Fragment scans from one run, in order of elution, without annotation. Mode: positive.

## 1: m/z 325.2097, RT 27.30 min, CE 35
m/e            Rel. Int. %
268.1840       42
269.1543       100

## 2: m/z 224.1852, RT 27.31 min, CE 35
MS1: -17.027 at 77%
m/e            Rel. Int. %
178.0345       9
182.9115       87
204.0733       4
206.2605       14
207.1035       100
208.0950       16

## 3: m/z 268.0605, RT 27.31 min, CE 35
m/e            Rel. Int. %
94.9755        15
109.1062       10
149.1505       10
173.1222       9
212.1667       14
223.1142       53
226.9579       57
250.0392       100
251.0158       22
252.0308       26

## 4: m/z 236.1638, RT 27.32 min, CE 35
m/e            Rel. Int. %
151.0897       8
166.0797       100
221.1308       5

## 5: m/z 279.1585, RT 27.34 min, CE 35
m/e            Rel. Int. %
148.9773       30
166.9206       8
204.8373       100
233.0306       3
237.2036       5
237.8952       12
261.0674       13

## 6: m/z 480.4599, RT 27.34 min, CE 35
m/e            Rel. Int. %
263.9021       46
270.9479       22
296.8931       22
344.7257       26
352.2141       18
379.9261       34
420.8625       43
421.5016       26
442.2755       33
461.9708       100

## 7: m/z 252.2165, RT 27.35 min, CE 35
m/e            Rel. Int. %
176.2086       3
207.0710       100
211.0409       31
228.9117       4
233.9899       40
235.8950       3

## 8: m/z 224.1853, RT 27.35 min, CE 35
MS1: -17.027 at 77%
m/e            Rel. Int. %
178.1038       4
182.8951       65
200.9061       4
207.0069       100
207.9957       12

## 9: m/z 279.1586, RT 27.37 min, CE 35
m/e            Rel. Int. %
148.9406       26
167.0448       6
201.0049       4
204.1903       10
204.9408       100
221.0359       3
223.1914       3
233.0360       5
237.7603       31
250.9617       4

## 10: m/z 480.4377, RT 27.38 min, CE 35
m/e            Rel. Int. %
347.1253       26
420.1488       19
439.0067       65
457.7950       21
462.1514       98
463.4849       47
465.3434       100

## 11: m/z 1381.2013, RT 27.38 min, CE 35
m/e            Rel. Int. %
1278.7827      100

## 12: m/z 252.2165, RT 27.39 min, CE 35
m/e            Rel. Int. %
150.9687       4
207.1346       100
210.9975       33
228.9683       14
233.8585       44
235.9951       5

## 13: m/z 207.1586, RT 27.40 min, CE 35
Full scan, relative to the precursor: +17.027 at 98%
m/e            Rel. Int. %
89.0045        22
133.0368       49
145.0972       27
151.0074       100
189.1049       11

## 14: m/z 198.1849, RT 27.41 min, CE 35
m/e            Rel. Int. %
68.9634        41
80.9914        38
82.9084        100
92.9369        42
94.9912        38
96.9748        90
100.0471       29
106.8704       43
111.0397       28
121.0526       43

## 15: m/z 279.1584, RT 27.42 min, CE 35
m/e            Rel. Int. %
148.9713       33
166.8551       5
204.7996       100
233.0332       3
237.8856       20
261.1608       15

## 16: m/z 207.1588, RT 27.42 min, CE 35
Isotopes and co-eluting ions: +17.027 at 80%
m/e            Rel. Int. %
88.9510        28
107.0659       5
123.0329       5
132.9906       55
145.0781       40
151.0130       100
165.8969       5
189.0107       11
190.9416       4

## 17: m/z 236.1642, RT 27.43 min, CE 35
m/e            Rel. Int. %
151.0700       10
166.0231       100
221.2555       4

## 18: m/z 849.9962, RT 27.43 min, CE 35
m/e            Rel. Int. %
717.5045       17
805.9337       100
837.0663       17

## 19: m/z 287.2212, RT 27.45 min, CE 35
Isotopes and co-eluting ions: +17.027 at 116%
m/e            Rel. Int. %
124.8621       16
174.9071       47
191.1904       15
199.1355       15
223.0484       47
224.9219       40
245.2426       22
245.9411       25
269.2821       70
270.8404       100

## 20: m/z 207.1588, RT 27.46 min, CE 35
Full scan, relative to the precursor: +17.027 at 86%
m/e            Rel. Int. %
88.9937        22
133.0258       53
144.9936       35
150.9685       100
166.0051       3
178.9575       3
189.1152       11

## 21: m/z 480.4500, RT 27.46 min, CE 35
m/e            Rel. Int. %
306.1390       32
433.8666       34
435.3448       45
439.0669       46
441.8852       41
443.8459       36
450.8085       81
456.6999       48
466.2045       75
471.4223       100

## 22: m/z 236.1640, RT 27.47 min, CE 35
m/e            Rel. Int. %
151.0449       10
165.9965       100
221.1809       3

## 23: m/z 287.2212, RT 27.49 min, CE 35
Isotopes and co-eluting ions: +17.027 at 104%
m/e            Rel. Int. %
161.0608       21
174.9038       20
199.0255       43
222.9568       28
224.9488       100
242.1609       20
244.9800       23
269.2545       53
271.0590       60
272.0532       47

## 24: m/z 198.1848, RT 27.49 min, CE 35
m/e            Rel. Int. %
68.9824        55
81.0523        63
82.8794        100
93.0022        38
95.0361        62
97.0079        100
100.0074       41
107.0381       68
111.0428       41
120.9347       53

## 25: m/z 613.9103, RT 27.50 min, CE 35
m/e            Rel. Int. %
483.7292       25
567.8096       65
570.0510       23
585.6298       23
595.2783       100

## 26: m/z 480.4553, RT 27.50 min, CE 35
m/e            Rel. Int. %
417.0662       21
433.9529       8
435.7357       20
438.7361       18
461.9748       100

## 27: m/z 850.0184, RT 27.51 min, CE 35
m/e            Rel. Int. %
752.2581       97
777.6118       43
803.5109       80
823.6229       100
844.5471       38

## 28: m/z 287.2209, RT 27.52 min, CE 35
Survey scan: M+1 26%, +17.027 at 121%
m/e            Rel. Int. %
174.9247       49
186.9960       21
198.9819       24
223.0294       22
224.8895       35
227.0569       22
245.9976       24
269.1334       100
270.0558       23
270.8912       83

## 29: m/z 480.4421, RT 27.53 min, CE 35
m/e            Rel. Int. %
354.0645       33
391.0820       54
400.3394       31
412.9072       33
417.2599       53
433.7617       100
438.9199       93
444.9349       84
456.7721       47
462.1440       43

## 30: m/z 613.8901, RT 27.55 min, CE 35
m/e            Rel. Int. %
205.0622       41
267.0069       30
570.9285       89
592.4766       71
595.1846       100

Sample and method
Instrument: LTQ-FT (Thermo Fisher Scientific)
Run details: blank injection
Study: LC-MS analysis of parsley
